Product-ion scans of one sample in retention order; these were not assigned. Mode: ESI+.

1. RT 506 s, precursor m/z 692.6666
# Strong (above 20% of base peak)
692.663
# Medium (5-20%)
59.063 619.526
# Weak (below 5%)
184.074 280.258 328.938 369.346 369.367 412.414 435.346 577.538 598.606 616.576 619.547 674.644

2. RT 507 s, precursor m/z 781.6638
# Strong (above 20% of base peak)
619.524 781.665
# Medium (5-20%)
59.064 184.074 598.486 721.480 722.481
# Weak (below 5%)
306.278 361.269 421.321 576.487 598.544 620.518 620.540 722.516 722.558 746.621 764.528

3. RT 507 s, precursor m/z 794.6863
# Strong (above 20% of base peak)
794.680
# Medium (5-20%)
195.035 264.268 614.621
# Weak (below 5%)
116.967 184.073 196.040 197.039 252.268 282.275 368.379 616.628 632.636 734.458 759.634

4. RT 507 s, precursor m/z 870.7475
# Strong (above 20% of base peak)
184.073 812.615 870.743
# Medium (5-20%)
794.688 810.644 812.585 834.674 852.703
# Weak (below 5%)
185.077 264.267 573.480 579.529 580.538 632.626 794.668 812.674 837.691 867.948

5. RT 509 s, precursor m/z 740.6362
# Strong (above 20% of base peak)
467.373 551.502 740.634
# Medium (5-20%)
439.341 495.414 619.518 680.538
# Weak (below 5%)
144.104 184.078 239.242 453.368 599.503 619.542 620.518 680.500 680.569 681.530 705.672

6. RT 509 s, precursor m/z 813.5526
# Strong (above 20% of base peak)
184.074 217.018 619.525 633.636 795.686 813.549
# Medium (5-20%)
264.269 265.272 615.627
# Weak (below 5%)
614.618 632.631 651.640

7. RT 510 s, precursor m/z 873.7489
# Strong (above 20% of base peak)
815.696
# Medium (5-20%)
184.074 873.746
# Weak (below 5%)
797.680 814.584

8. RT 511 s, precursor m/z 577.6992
# Strong (above 20% of base peak)
59.065 95.081 560.476

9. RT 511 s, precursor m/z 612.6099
# Strong (above 20% of base peak)
264.267 313.277 339.291 577.518 612.603
# Medium (5-20%)
487.046 577.548 579.540 594.595 595.526
# Weak (below 5%)
81.073 264.247 265.250 266.280 357.066 575.675

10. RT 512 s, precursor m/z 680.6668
# Strong (above 20% of base peak)
680.662
# Medium (5-20%)
59.063 663.451
# Weak (below 5%)
264.270 381.302 383.315 439.204 463.380 491.414 495.264 519.448 551.327 604.585 604.608 607.383 620.532 621.545 622.618

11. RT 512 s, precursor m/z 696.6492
# Strong (above 20% of base peak)
100.113 581.538 636.493 696.645
# Medium (5-20%)
323.225
# Weak (below 5%)
55.059 83.087 295.195 295.209 296.198 324.229 341.239 369.358 579.524 579.548 580.528 679.429 679.506

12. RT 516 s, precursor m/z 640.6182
# Strong (above 20% of base peak)
605.549
# Medium (5-20%)
339.290 341.306
# Weak (below 5%)
265.253 603.614 623.560

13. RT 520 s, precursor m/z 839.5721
# Strong (above 20% of base peak)
217.018 645.539 656.621 780.614 839.571
# Medium (5-20%)
184.073 655.617 779.601
# Weak (below 5%)
654.607 762.501 837.652

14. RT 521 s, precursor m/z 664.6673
# Strong (above 20% of base peak)
646.641 664.668
# Medium (5-20%)
59.063 279.289 552.336 616.639 628.635 629.554 647.525
# Weak (below 5%)
267.283 278.280 278.292 280.285 297.297 496.268 606.617 608.384 629.533

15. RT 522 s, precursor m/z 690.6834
# Strong (above 20% of base peak)
690.680
# Medium (5-20%)
59.063 632.638
# Weak (below 5%)
80.050 369.358 688.450

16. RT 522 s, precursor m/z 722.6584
# Strong (above 20% of base peak)
59.063 369.349 581.557 607.564 662.513 705.518 722.667
# Medium (5-20%)
83.088 100.112 147.115 321.207 422.329 605.605 607.602 662.481 705.486
# Weak (below 5%)
161.135 581.527

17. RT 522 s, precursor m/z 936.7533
# Strong (above 20% of base peak)
878.691 936.746
# Medium (5-20%)
184.074 851.698
# Weak (below 5%)
742.578 792.616 838.725 851.669 851.735

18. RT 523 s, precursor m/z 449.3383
# Strong (above 20% of base peak)
59.063 449.339
# Medium (5-20%)
195.039 197.048 253.091 254.098 272.975 419.342
# Weak (below 5%)
116.969 196.045 372.069 373.062

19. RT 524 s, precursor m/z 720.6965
# Strong (above 20% of base peak)
720.695
# Medium (5-20%)
59.063 579.529
# Weak (below 5%)
184.072 369.343 369.362 605.538 635.512 635.545 644.617 644.645 703.469 703.563 718.291 718.397

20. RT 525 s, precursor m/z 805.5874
# Strong (above 20% of base peak)
195.036
# Medium (5-20%)
746.466
# Weak (below 5%)
116.969 184.074 341.313 359.312 361.319 362.316 428.258 429.261 430.246 622.491 743.436 743.458 745.483 746.501 747.556 770.555

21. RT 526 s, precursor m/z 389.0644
# Strong (above 20% of base peak)
116.968 195.036 371.055
# Medium (5-20%)
389.066
# Weak (below 5%)
134.979 152.990 329.007

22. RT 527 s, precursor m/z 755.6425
# Strong (above 20% of base peak)
755.653
# Medium (5-20%)
59.062 670.614 695.521
# Weak (below 5%)
295.197 323.225 454.366 482.404 579.536 593.546 635.481 635.528 673.611 673.632 695.580 696.473 697.577 738.601

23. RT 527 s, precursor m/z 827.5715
# Strong (above 20% of base peak)
184.074 217.018 633.541 827.567
# Medium (5-20%)
647.669 654.624 767.535 769.626 778.617 779.613 816.701 817.705
# Weak (below 5%)
125.000 195.036 370.356 647.637 809.545 815.685

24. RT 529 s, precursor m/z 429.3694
# Strong (above 20% of base peak)
371.051 429.374
# Medium (5-20%)
165.090 195.037
# Weak (below 5%)
59.062 116.968 149.097 163.110 177.092 205.119 205.132 219.136 235.074 237.082 310.973 329.001 383.340 387.344

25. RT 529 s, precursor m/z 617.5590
# Strong (above 20% of base peak)
370.359 582.541 617.564
# Medium (5-20%)
59.064 342.304 369.347 600.486
# Weak (below 5%)
316.285 343.314 559.475 582.575

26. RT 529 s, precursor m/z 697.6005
# Strong (above 20% of base peak)
369.353 370.355 697.602
# Medium (5-20%)
59.062 293.214 294.215 311.221 312.224 582.552 680.568
# Weak (below 5%)
81.072 148.124 161.135 215.178 259.241 260.257 273.255 580.537

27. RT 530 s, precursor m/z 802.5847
# Strong (above 20% of base peak)
184.074 341.304 359.316 427.252
# Medium (5-20%)
185.077 267.269 483.383 785.554 802.583
# Weak (below 5%)
285.276 749.458 750.596 767.554 784.662

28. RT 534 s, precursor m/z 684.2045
# Strong (above 20% of base peak)
59.063
# Medium (5-20%)
429.086 607.575 684.198
# Weak (below 5%)
60.065 281.053 341.014 355.066 355.080 384.318 607.553 681.410

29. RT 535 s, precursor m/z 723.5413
# Strong (above 20% of base peak)
323.226 663.520 723.541
# Medium (5-20%)
341.236
# Weak (below 5%)
341.305 379.253 397.263 580.372 607.490 608.561 681.526 706.497

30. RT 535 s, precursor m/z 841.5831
# Strong (above 20% of base peak)
217.018 647.555 841.581
# Medium (5-20%)
184.073
# Weak (below 5%)
645.520 723.547 823.711

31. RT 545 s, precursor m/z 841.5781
# Strong (above 20% of base peak)
217.018 647.555 841.583
# Weak (below 5%)
184.073 783.563

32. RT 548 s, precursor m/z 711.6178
# Strong (above 20% of base peak)
59.063 711.619
# Weak (below 5%)
60.065 279.281 325.213 413.258 414.354 613.577 630.651 635.677 648.659 652.480 653.647 653.659 666.665 676.633 693.702 694.581

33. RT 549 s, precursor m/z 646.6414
# Strong (above 20% of base peak)
264.268 646.647
# Medium (5-20%)
278.284 611.573 628.633
# Weak (below 5%)
252.272 266.284 282.278 292.297 296.294 343.308 344.313 382.402 453.084 609.574 616.639 628.658 629.593

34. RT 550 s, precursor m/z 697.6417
# Strong (above 20% of base peak)
697.639
# Medium (5-20%)
59.063 582.537
# Weak (below 5%)
339.290 340.290 342.313 369.355 370.356 514.463 580.527 634.671 652.663 661.554 661.670 662.603 679.653 679.664 679.690

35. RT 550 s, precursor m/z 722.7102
# Strong (above 20% of base peak)
722.711
# Medium (5-20%)
59.063
# Weak (below 5%)
264.268 369.350 425.365 607.567 646.652 664.657 704.697 705.499

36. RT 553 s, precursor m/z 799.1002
# Strong (above 20% of base peak)
217.018 411.045 605.073
# Medium (5-20%)
799.100
# Weak (below 5%)
393.037 587.063 780.693 780.730

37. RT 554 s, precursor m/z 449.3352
# Strong (above 20% of base peak)
59.063 195.034 449.336
# Medium (5-20%)
196.040 253.091 372.051 389.017
# Weak (below 5%)
59.992 116.972 197.044 255.272 310.074 368.347 369.275 369.306 373.057

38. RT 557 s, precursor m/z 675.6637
# Strong (above 20% of base peak)
360.352 640.626
# Medium (5-20%)
642.286 642.482 658.637 675.660
# Weak (below 5%)
281.285 359.347 638.577 641.693 641.923 641.974 642.069 642.116 642.671 642.886

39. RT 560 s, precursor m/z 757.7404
# Strong (above 20% of base peak)
100.113 675.590 697.587 757.742
# Medium (5-20%)
337.242 338.245
# Weak (below 5%)
83.087 184.074 355.266 356.260 397.304 398.300 417.319 634.575 636.536 660.659 696.584 755.191

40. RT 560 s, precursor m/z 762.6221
# Strong (above 20% of base peak)
680.619
# Medium (5-20%)
465.394 491.408 601.521 702.606
# Weak (below 5%)
184.074 343.256 463.376 517.422 519.440 545.453 547.475 573.492 575.506 745.628

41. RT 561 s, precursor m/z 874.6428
# Strong (above 20% of base peak)
217.018 680.619 874.648
# Weak (below 5%)
195.037 575.504 577.511 601.514 857.716

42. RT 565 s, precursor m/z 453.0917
# Strong (above 20% of base peak)
217.019 259.065
# Weak (below 5%)
59.062 195.031 217.097 259.806 277.086 399.881

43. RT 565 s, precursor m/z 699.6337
# Strong (above 20% of base peak)
341.305 342.309 579.535 601.517 699.631
# Medium (5-20%)
59.063 608.569 682.601
# Weak (below 5%)
120.966 253.254 268.273 397.323 425.362 429.226 664.629 682.571

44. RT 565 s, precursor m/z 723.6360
# Strong (above 20% of base peak)
723.633
# Medium (5-20%)
59.063 335.222
# Weak (below 5%)
341.251 341.302 408.253 426.394 450.361 453.214 608.568 663.454 688.635 705.706 706.476 706.499

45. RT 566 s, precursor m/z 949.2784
# Strong (above 20% of base peak)
949.281
# Medium (5-20%)
59.063
# Weak (below 5%)
666.540 889.545

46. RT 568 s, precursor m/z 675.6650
# Strong (above 20% of base peak)
640.627
# Medium (5-20%)
360.352 675.662
# Weak (below 5%)
658.637

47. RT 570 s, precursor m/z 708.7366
# Strong (above 20% of base peak)
369.350 708.733
# Medium (5-20%)
59.063 673.594
# Weak (below 5%)
161.135 277.221 295.223 367.335 593.513 593.528 593.553 593.581 648.544 650.680 663.433 663.544 663.577 691.599

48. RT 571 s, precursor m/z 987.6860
# Strong (above 20% of base peak)
793.628 987.684
# Medium (5-20%)
59.064 902.682 969.466
# Weak (below 5%)
195.034 253.096 647.535 648.566 822.676 869.712 902.585 927.556 949.403 952.432

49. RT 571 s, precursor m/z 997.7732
# Strong (above 20% of base peak)
429.371 445.366 997.778
# Medium (5-20%)
430.379 446.379 488.426 503.420 803.641
# Weak (below 5%)
289.294 427.357 485.405 504.428 685.544 935.581 937.518 937.555 937.621 937.706

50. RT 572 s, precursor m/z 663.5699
# Strong (above 20% of base peak)
295.227 369.351 663.564
# Medium (5-20%)
277.217 495.267 551.331 607.383
# Weak (below 5%)
135.117 161.132 217.193 233.227 243.211 247.238 257.226 293.215 294.211 340.353 439.205

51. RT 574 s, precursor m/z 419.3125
# Strong (above 20% of base peak)
71.088 149.024
# Medium (5-20%)
57.076 59.065 85.104 195.033 217.019 275.168 293.182 358.964 384.316
# Weak (below 5%)
85.108 121.026 225.108 256.958

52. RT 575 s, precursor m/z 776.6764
# Strong (above 20% of base peak)
575.505 776.669
# Medium (5-20%)
479.403 479.421 503.406 505.417 519.448
# Weak (below 5%)
184.075 477.395 481.443 491.413 494.493 517.415 522.520 533.459 547.483 561.488 758.717

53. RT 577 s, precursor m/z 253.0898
# Strong (above 20% of base peak)
59.063 116.968 195.037
# Medium (5-20%)
134.978 253.091
# Weak (below 5%)
88.938 114.952 152.990

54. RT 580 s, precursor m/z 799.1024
# Strong (above 20% of base peak)
217.018 411.046 605.073 799.097
# Weak (below 5%)
393.030 393.049 409.731 491.417 587.068 601.513

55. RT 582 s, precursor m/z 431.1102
# Strong (above 20% of base peak)
195.036 237.083
# Medium (5-20%)
116.969 431.110
# Weak (below 5%)
134.979 371.045

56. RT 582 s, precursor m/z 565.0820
# Strong (above 20% of base peak)
195.036 371.053
# Medium (5-20%)
329.010 565.078
# Weak (below 5%)
116.968 192.904 252.955 268.948 310.997 353.033 364.816 369.878

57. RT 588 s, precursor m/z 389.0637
# Strong (above 20% of base peak)
116.968 195.036
# Medium (5-20%)
371.056 389.067
# Weak (below 5%)
134.979 152.990

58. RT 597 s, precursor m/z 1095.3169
# Strong (above 20% of base peak)
900.717 901.707 1095.319
# Medium (5-20%)
195.035 899.696
# Weak (below 5%)
59.065 295.130 849.674 899.731 900.780 901.786 949.707 999.802 1029.844 1034.653 1035.561 1051.612 1059.880

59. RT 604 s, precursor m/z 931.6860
# Strong (above 20% of base peak)
849.689 931.690
# Weak (below 5%)
59.063 429.367 873.679

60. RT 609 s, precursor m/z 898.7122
# Strong (above 20% of base peak)
598.490 599.497 600.505 601.509 602.521 603.524 881.748
# Medium (5-20%)
597.485 863.737
# Weak (below 5%)
261.220 263.236 575.497 576.504 577.508 625.509 627.526 880.744 895.888

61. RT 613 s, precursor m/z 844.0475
# Strong (above 20% of base peak)
184.072 523.470 547.474 549.475 571.473 575.484 577.513 603.528 786.605 825.665 825.711
# Medium (5-20%)
545.443 547.495 549.518 573.487 578.524 599.485 785.594

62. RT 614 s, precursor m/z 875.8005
# Strong (above 20% of base peak)
575.496 576.504 577.509 578.512 600.506 601.509 602.513 603.525 604.527 858.750
# Medium (5-20%)
574.490 599.499 840.735
# Weak (below 5%)
263.237 264.240 573.485 579.526 872.964

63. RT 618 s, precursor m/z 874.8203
# Strong (above 20% of base peak)
574.491 575.499 576.505 577.508 578.521 579.524 599.503 600.506 601.510 603.524 857.748
# Medium (5-20%)
263.237 573.487 602.521 839.738 871.968
# Weak (below 5%)
264.241 856.747

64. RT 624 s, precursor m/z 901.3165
# Strong (above 20% of base peak)
577.514 578.519 579.522 596.857 597.858 599.500 600.508 601.512 602.520 603.525 604.534 612.884 626.518 627.525 883.763 901.314
# Medium (5-20%)
580.528 589.518

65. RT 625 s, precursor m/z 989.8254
# Strong (above 20% of base peak)
929.705 989.819
# Medium (5-20%)
904.736 930.698
# Weak (below 5%)
59.063 549.487 575.490 576.512 577.511 621.518 630.633 795.602 882.745 903.777 904.691 907.731 930.726 931.750

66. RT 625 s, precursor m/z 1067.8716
# Strong (above 20% of base peak)
237.083 638.500 1067.872
# Medium (5-20%)
195.038 879.754
# Weak (below 5%)
116.970 184.071 211.033 636.449 637.494 849.758 853.719 879.723 881.739 881.772 903.746 905.742 1007.739

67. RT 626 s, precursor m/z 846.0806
# Strong (above 20% of base peak)
261.212 369.353 546.481 547.477 549.486 573.483 575.497 575.518
# Medium (5-20%)
135.120 161.134 546.552 546.575 547.452 548.454 574.497 601.517 787.601
# Weak (below 5%)
600.508

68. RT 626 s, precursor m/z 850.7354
# Strong (above 20% of base peak)
550.491 551.497 552.506 553.509 575.504 576.507 577.510 578.522 579.525
# Medium (5-20%)
549.487 604.538 605.541 833.745
# Weak (below 5%)
239.237 313.274 314.279 603.536 848.043

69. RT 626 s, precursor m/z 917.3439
# Strong (above 20% of base peak)
612.884 613.891 917.342
# Medium (5-20%)
611.879 614.895
# Weak (below 5%)
59.063 610.904 914.401

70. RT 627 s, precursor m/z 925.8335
# Strong (above 20% of base peak)
578.522 603.535 604.539 625.519 626.523 628.538 652.538 908.778
# Medium (5-20%)
203.180 287.238 339.291 577.519 601.519 602.523 623.501 624.506 627.534 651.535

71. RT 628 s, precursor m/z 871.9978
# Strong (above 20% of base peak)
551.492 573.494 575.504 576.509 599.503 600.515 854.822 855.724 855.762
# Medium (5-20%)
572.582 573.515 577.511 577.537 598.506 598.591 600.620 601.511 813.622

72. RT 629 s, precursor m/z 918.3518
# Strong (above 20% of base peak)
612.885 613.889 614.898 918.348
# Weak (below 5%)
611.902 615.895 915.396

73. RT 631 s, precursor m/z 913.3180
# Strong (above 20% of base peak)
608.860 609.866 610.873 913.319
# Medium (5-20%)
611.877 612.885
# Weak (below 5%)
264.267 591.532 592.536 607.850 613.505 613.891 614.624 614.891 625.520 894.861 895.867 905.755

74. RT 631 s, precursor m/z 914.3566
# Strong (above 20% of base peak)
609.868 610.874 611.879 612.886
# Medium (5-20%)
608.861 613.890
# Weak (below 5%)
614.895 895.869 911.395

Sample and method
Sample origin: Homo sapiens
Sample: method: positive mode QTOF; clinical group: healthy control; material: fasted plasma
Title: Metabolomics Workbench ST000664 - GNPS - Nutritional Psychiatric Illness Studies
